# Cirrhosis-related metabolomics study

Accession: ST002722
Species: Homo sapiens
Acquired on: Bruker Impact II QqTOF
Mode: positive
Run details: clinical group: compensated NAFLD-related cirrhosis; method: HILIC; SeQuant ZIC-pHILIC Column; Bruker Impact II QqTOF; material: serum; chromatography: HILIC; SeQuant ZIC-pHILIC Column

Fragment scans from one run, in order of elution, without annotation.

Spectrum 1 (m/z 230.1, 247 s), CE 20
83.1 (25), 95.1 (29), 97.1 (21), 134.1 (26), 152.1 (56), 167.1 (22), 196.1 (40), 214.2 (100)

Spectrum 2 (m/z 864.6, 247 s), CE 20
87.1 (26), 89.1 (100), 101.1 (21), 101.1 (29), 103.1 (71), 115.1 (27), 117.1 (23), 131.1 (22), 133.1 (80), 145.1 (25), 147.1 (56), 177.1 (23), 191.1 (28), 205.2 (19), 861.6 (27), 862.2 (23), 862.4 (19), 864.6 (24)

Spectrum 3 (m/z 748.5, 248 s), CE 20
85.1 (14), 87.0 (14), 87.1 (24), 89.1 (100), 101.1 (12), 101.1 (22), 103.1 (60), 115.1 (11), 117.1 (14), 129.1 (11), 131.1 (10), 133.1 (73), 145.1 (12), 147.1 (49), 159.1 (13), 177.1 (33), 191.1 (29), 205.2 (13), 235.2 (12), 745.5 (13), 748.1 (10), 748.5 (25)

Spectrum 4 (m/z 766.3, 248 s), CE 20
73.0 (9), 85.1 (10), 87.0 (23), 87.1 (24), 89.1 (100), 101.1 (18), 101.1 (16), 103.1 (63), 115.1 (14), 129.1 (16), 131.1 (12), 131.1 (13), 133.1 (71), 145.1 (16), 147.1 (40), 159.1 (12), 177.1 (26), 191.1 (25), 203.2 (12), 205.2 (19), 235.2 (12), 333.2 (60), 334.2 (11), 763.5 (12), 764.5 (11), 766.3 (9)

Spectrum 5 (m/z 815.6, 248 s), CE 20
73.0 (14), 73.1 (15), 85.1 (12), 87.0 (18), 87.1 (20), 89.1 (83), 101.1 (20), 101.1 (32), 103.1 (73), 117.1 (26), 129.1 (16), 131.1 (16), 133.1 (100), 145.1 (20), 147.1 (60), 159.1 (19), 161.1 (16), 177.1 (32), 191.1 (33), 205.1 (20), 249.2 (13), 583.3 (20), 812.6 (12), 812.6 (13), 815.2 (15), 815.4 (14), 815.6 (17), 815.8 (13)

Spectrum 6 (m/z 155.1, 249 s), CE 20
67.0 (7), 70.1 (11), 82.1 (22), 93.1 (3), 99.0 (3), 100.1 (29), 109.1 (100), 110.1 (6), 128.1 (63), 129.1 (6), 155.1 (6)

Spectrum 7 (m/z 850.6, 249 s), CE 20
73.1 (21), 87.0 (18), 87.1 (31), 89.1 (100), 101.1 (27), 101.1 (28), 103.1 (49), 115.1 (22), 117.1 (35), 129.1 (23), 131.1 (18), 133.1 (69), 147.1 (55), 159.1 (22), 177.1 (28), 191.1 (28), 205.2 (18), 575.5 (32), 850.4 (20), 850.6 (41)

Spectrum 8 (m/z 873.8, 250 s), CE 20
89.1 (100), 101.1 (26), 103.1 (73), 115.1 (46), 117.1 (42), 131.1 (24), 133.1 (91), 147.1 (67), 161.1 (27), 177.1 (41), 191.1 (38), 419.3 (32), 599.5 (33)

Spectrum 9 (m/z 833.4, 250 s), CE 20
73.0 (22), 87.0 (25), 87.1 (30), 89.1 (100), 101.1 (24), 101.1 (26), 103.1 (70), 115.1 (15), 117.1 (24), 129.1 (28), 131.1 (17), 133.1 (99), 145.1 (27), 147.1 (47), 159.1 (17), 177.1 (41), 191.1 (24), 205.1 (19), 235.2 (21), 830.6 (16), 833.0 (16), 833.2 (25), 833.4 (17), 833.6 (20)

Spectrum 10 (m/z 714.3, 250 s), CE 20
85.1 (11), 87.0 (16), 87.1 (22), 89.1 (100), 101.1 (13), 101.1 (16), 103.1 (65), 115.1 (11), 117.1 (12), 129.1 (14), 133.1 (76), 145.1 (11), 147.1 (33), 159.1 (13), 161.1 (12), 177.1 (31), 191.1 (28), 205.2 (12)

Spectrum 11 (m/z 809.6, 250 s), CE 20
73.0 (14), 85.1 (20), 87.0 (15), 87.1 (21), 89.1 (100), 101.1 (22), 101.1 (21), 103.1 (70), 117.1 (28), 129.1 (22), 131.1 (21), 133.1 (84), 145.1 (23), 147.1 (57), 159.1 (22), 161.1 (18), 177.1 (32), 184.1 (69), 191.1 (52), 205.1 (24), 583.3 (16), 806.6 (41), 806.8 (18), 807.0 (15), 807.6 (37), 809.4 (15), 809.6 (34), 809.8 (18)

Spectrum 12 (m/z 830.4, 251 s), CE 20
73.0 (24), 73.1 (24), 85.1 (19), 87.0 (23), 87.1 (24), 89.1 (100), 101.1 (19), 101.1 (25), 103.1 (89), 115.1 (21), 117.1 (21), 129.1 (15), 131.1 (19), 133.1 (82), 145.1 (22), 147.1 (46), 159.1 (17), 177.1 (38), 191.1 (41), 203.2 (15), 205.1 (23), 419.3 (15), 830.4 (17), 830.6 (16)

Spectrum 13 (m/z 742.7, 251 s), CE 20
85.1 (13), 87.0 (20), 87.1 (28), 89.1 (100), 101.1 (18), 101.1 (20), 103.1 (47), 117.1 (16), 129.1 (12), 133.1 (92), 145.1 (16), 147.1 (55), 159.1 (15), 161.1 (16), 177.1 (25), 191.1 (38), 333.2 (45), 334.2 (11), 416.3 (13), 742.9 (11)

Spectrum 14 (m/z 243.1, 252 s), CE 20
84.0 (100), 86.1 (99), 132.1 (83), 197.1 (35), 243.1 (17)

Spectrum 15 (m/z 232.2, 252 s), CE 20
79.1 (10), 83.1 (12), 93.1 (15), 97.1 (17), 107.1 (8), 124.1 (8), 125.1 (10), 134.1 (15), 135.1 (10), 152.1 (16), 196.1 (32), 214.1 (100), 215.2 (15)

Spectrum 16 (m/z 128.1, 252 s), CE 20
70.1 (100), 100.1 (76)

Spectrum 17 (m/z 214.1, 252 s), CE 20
214.1 (100)

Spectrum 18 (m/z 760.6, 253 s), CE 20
73.0 (5), 85.1 (5), 87.0 (6), 87.1 (6), 89.1 (37), 101.1 (5), 101.1 (7), 103.1 (21), 115.1 (6), 117.1 (4), 129.1 (6), 131.1 (6), 133.1 (31), 145.1 (6), 147.1 (14), 159.1 (7), 161.1 (5), 177.1 (9), 184.1 (98), 185.1 (9), 191.1 (10), 203.2 (4), 205.1 (3), 249.2 (3), 301.1 (4), 758.6 (100), 760.5 (4), 760.6 (57)

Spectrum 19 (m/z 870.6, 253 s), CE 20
87.1 (27), 89.1 (100), 101.1 (34), 103.1 (74), 117.1 (32), 133.1 (86), 145.1 (34), 147.1 (54), 159.1 (23), 177.1 (28), 191.1 (38), 205.1 (27), 337.3 (36), 393.2 (21), 417.2 (41), 419.3 (30), 868.2 (23), 868.6 (31)

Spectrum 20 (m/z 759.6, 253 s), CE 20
73.0 (4), 73.1 (3), 85.1 (3), 87.0 (7), 87.1 (8), 89.1 (26), 101.1 (5), 101.1 (6), 103.1 (20), 115.1 (6), 117.1 (5), 129.1 (4), 131.1 (3), 133.1 (29), 145.1 (7), 147.1 (13), 159.1 (5), 161.1 (5), 177.1 (8), 184.1 (100), 185.1 (5), 191.1 (13), 205.2 (4), 301.1 (6), 757.5 (4), 759.6 (50), 759.7 (4), 759.9 (5)

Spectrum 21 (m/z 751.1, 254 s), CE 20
73.0 (12), 73.1 (12), 85.1 (11), 87.0 (18), 87.1 (21), 89.1 (100), 99.1 (9), 101.1 (19), 101.1 (19), 103.1 (55), 115.1 (12), 117.1 (9), 129.1 (9), 131.1 (12), 133.1 (75), 145.1 (15), 147.1 (42), 159.1 (19), 177.1 (22), 189.2 (13), 191.1 (37), 205.1 (14), 301.1 (13), 748.5 (12), 749.5 (9), 751.1 (13), 751.3 (10), 751.5 (12)

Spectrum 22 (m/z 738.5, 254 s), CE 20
73.0 (8), 87.0 (13), 87.1 (19), 89.1 (100), 101.1 (17), 101.1 (20), 103.1 (48), 117.1 (11), 129.1 (11), 131.1 (20), 133.1 (69), 134.1 (8), 145.1 (10), 147.1 (42), 159.1 (14), 161.1 (15), 177.1 (30), 191.1 (22), 205.1 (12), 235.2 (8), 301.1 (16), 333.2 (9), 736.3 (9), 736.5 (9)

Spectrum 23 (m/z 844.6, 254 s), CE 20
73.0 (15), 73.1 (19), 87.0 (29), 87.1 (28), 89.1 (100), 101.1 (26), 101.1 (20), 103.1 (64), 115.1 (20), 129.1 (19), 131.1 (18), 133.1 (86), 145.1 (24), 147.1 (50), 155.0 (15), 159.1 (24), 177.1 (31), 191.1 (30), 205.1 (19), 313.3 (17), 337.3 (14), 393.2 (40), 417.2 (27), 842.0 (19), 842.2 (17), 842.6 (16), 844.8 (14)

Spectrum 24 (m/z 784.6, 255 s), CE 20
87.0 (8), 87.1 (8), 89.1 (44), 99.1 (4), 101.1 (8), 101.1 (6), 103.1 (21), 115.1 (7), 117.1 (5), 129.1 (5), 131.1 (5), 133.1 (29), 145.1 (5), 147.1 (17), 159.1 (7), 161.1 (4), 177.1 (12), 184.1 (100), 185.1 (6), 191.1 (14), 203.2 (4), 205.1 (5), 249.2 (4), 333.1 (5), 782.6 (62), 782.8 (5), 783.0 (4), 784.6 (72)

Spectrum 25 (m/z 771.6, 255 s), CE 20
73.1 (9), 85.1 (12), 87.0 (15), 87.1 (16), 89.1 (100), 101.1 (12), 101.1 (18), 103.1 (52), 115.1 (17), 117.1 (13), 129.1 (14), 131.1 (9), 133.1 (61), 145.1 (13), 147.1 (57), 159.1 (12), 161.1 (16), 177.1 (21), 184.1 (18), 191.1 (23), 205.1 (15), 235.2 (11), 333.2 (10), 756.6 (14), 768.7 (10), 771.4 (9), 771.5 (18), 771.7 (9)

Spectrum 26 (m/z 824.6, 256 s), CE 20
73.1 (21), 85.1 (16), 87.0 (20), 87.1 (22), 89.1 (100), 101.1 (23), 101.1 (18), 103.1 (56), 115.1 (14), 117.1 (17), 129.1 (15), 131.1 (19), 133.1 (92), 145.1 (16), 147.1 (44), 159.1 (20), 161.1 (17), 177.1 (27), 191.1 (28), 205.1 (21), 235.2 (17), 393.2 (17), 804.6 (14), 808.6 (14), 821.6 (18), 822.6 (30), 824.4 (21), 824.6 (34)

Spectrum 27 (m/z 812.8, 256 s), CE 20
85.1 (14), 87.0 (22), 87.1 (27), 89.1 (100), 99.1 (17), 101.1 (24), 101.1 (22), 103.1 (63), 117.1 (24), 129.1 (22), 131.1 (20), 133.1 (97), 143.1 (13), 145.1 (21), 147.1 (46), 159.1 (30), 161.1 (15), 177.1 (32), 184.1 (64), 191.1 (41), 205.1 (18), 583.3 (25), 810.6 (78), 812.4 (19), 812.6 (25), 812.6 (37), 812.8 (24), 813.0 (16)

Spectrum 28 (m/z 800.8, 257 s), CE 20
85.1 (10), 87.0 (16), 87.1 (17), 89.1 (100), 99.1 (12), 101.1 (21), 101.1 (33), 103.1 (74), 115.1 (18), 117.1 (24), 129.1 (14), 131.1 (11), 133.1 (81), 145.1 (21), 147.1 (46), 159.1 (17), 161.1 (18), 177.1 (35), 184.1 (30), 191.1 (29), 205.2 (18), 780.6 (18), 781.6 (14), 782.6 (16), 784.6 (12), 798.6 (30), 800.6 (26), 801.0 (10)

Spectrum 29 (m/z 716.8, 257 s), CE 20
73.0 (17), 73.1 (14), 85.1 (13), 87.0 (27), 87.1 (19), 89.1 (100), 101.1 (14), 101.1 (21), 103.1 (69), 117.1 (18), 129.1 (13), 131.1 (12), 133.1 (87), 145.1 (16), 147.1 (45), 159.1 (12), 161.1 (17), 177.1 (31), 184.1 (18), 191.1 (28), 205.2 (17), 249.2 (11), 716.7 (13)

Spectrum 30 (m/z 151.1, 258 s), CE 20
134.1 (100)

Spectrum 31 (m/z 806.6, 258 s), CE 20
73.0 (19), 73.1 (11), 87.0 (19), 87.1 (22), 89.1 (89), 101.1 (25), 101.1 (23), 103.1 (70), 115.1 (16), 117.1 (23), 131.1 (14), 133.1 (75), 145.1 (20), 147.1 (45), 159.1 (21), 161.1 (13), 177.1 (24), 184.1 (92), 191.1 (35), 205.1 (15), 235.2 (13), 803.6 (11), 804.2 (11), 804.4 (11), 804.6 (15), 806.4 (10), 806.6 (100), 806.8 (18)

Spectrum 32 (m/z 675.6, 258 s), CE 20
87.0 (6), 89.1 (28), 101.1 (5), 101.1 (4), 103.1 (17), 117.1 (4), 129.1 (4), 131.1 (4), 133.1 (18), 145.1 (6), 147.1 (11), 177.1 (7), 184.1 (100), 185.1 (8), 191.1 (9), 482.3 (5), 658.4 (4), 673.5 (8), 675.6 (44)

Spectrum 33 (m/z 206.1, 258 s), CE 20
76.1 (99), 97.1 (89), 125.1 (100)

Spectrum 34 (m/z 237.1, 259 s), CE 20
88.0 (32), 103.0 (40), 107.1 (37), 134.1 (100)

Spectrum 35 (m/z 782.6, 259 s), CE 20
73.0 (4), 73.1 (5), 87.0 (7), 87.1 (8), 89.1 (49), 101.1 (5), 101.1 (7), 103.1 (21), 117.1 (7), 129.1 (7), 131.1 (5), 133.1 (33), 145.1 (7), 147.1 (18), 159.1 (8), 161.1 (5), 177.1 (11), 184.1 (100), 185.1 (5), 191.1 (9), 205.1 (7), 780.2 (4), 780.4 (6), 780.6 (12), 780.8 (6), 781.0 (4), 782.6 (78), 783.0 (4)

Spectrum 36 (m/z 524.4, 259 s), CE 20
104.1 (27), 184.1 (100), 185.1 (5), 506.4 (3), 522.4 (16), 524.4 (70)

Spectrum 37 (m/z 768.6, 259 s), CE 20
73.0 (15), 73.1 (13), 87.0 (23), 87.1 (22), 89.1 (100), 101.1 (17), 101.1 (31), 103.1 (69), 115.1 (18), 117.1 (19), 129.1 (13), 131.1 (13), 133.1 (90), 145.1 (15), 147.1 (53), 159.1 (17), 161.1 (14), 177.1 (32), 184.1 (25), 191.1 (38), 205.1 (18), 765.9 (13), 766.1 (15), 766.3 (15), 768.6 (18), 768.6 (13), 768.7 (17), 769.0 (14)

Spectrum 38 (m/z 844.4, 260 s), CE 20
87.0 (24), 87.1 (23), 89.1 (100), 101.1 (19), 101.1 (32), 103.1 (40), 115.1 (17), 129.1 (16), 131.1 (23), 133.1 (81), 145.1 (22), 147.1 (49), 159.1 (20), 177.1 (24), 191.1 (42), 205.2 (18), 393.3 (12), 417.2 (16), 524.4 (38), 525.4 (13), 841.6 (16), 842.0 (15), 842.2 (17), 842.6 (21), 844.4 (16), 844.6 (23), 844.8 (13)

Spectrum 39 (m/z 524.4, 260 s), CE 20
104.1 (31), 184.1 (100), 185.1 (5), 522.4 (20), 524.4 (57)

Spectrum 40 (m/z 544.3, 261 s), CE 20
104.1 (59), 105.1 (3), 184.1 (100), 185.1 (5), 526.3 (5), 544.3 (83)

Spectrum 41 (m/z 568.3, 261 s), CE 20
86.1 (3), 104.1 (54), 105.1 (4), 184.1 (68), 185.1 (5), 550.3 (3), 568.3 (100)

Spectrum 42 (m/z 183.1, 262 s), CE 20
96.0 (36), 100.1 (51), 124.1 (100)

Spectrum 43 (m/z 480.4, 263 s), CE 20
86.1 (7), 104.1 (35), 105.1 (2), 125.0 (3), 181.0 (3), 184.1 (13), 240.1 (4), 478.3 (1), 480.4 (100)

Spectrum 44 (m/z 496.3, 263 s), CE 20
104.1 (34), 184.1 (100), 185.1 (5), 478.3 (3), 496.3 (55)

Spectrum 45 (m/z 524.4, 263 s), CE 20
104.1 (44), 184.1 (100), 185.1 (5), 506.4 (3), 522.4 (24), 524.4 (62)

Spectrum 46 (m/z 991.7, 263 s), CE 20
104.1 (1), 184.1 (2), 496.3 (11), 497.4 (3), 498.4 (1), 599.5 (1), 989.7 (3), 991.6 (1), 991.7 (100)

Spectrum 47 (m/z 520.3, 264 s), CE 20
104.1 (48), 184.1 (100), 520.3 (15)

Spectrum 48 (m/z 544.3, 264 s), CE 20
86.1 (3), 104.1 (75), 105.1 (4), 184.1 (100), 185.1 (6), 526.3 (4), 528.4 (3), 542.3 (5), 544.3 (100)

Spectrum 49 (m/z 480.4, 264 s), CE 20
86.1 (6), 104.1 (44), 105.1 (2), 125.0 (3), 181.0 (4), 184.1 (23), 240.1 (6), 478.3 (2), 480.4 (100)

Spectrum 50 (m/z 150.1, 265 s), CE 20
86.1 (100), 90.0 (5)

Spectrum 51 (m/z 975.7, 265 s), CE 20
480.4 (10), 496.3 (19), 497.3 (6), 524.4 (5), 975.7 (100)
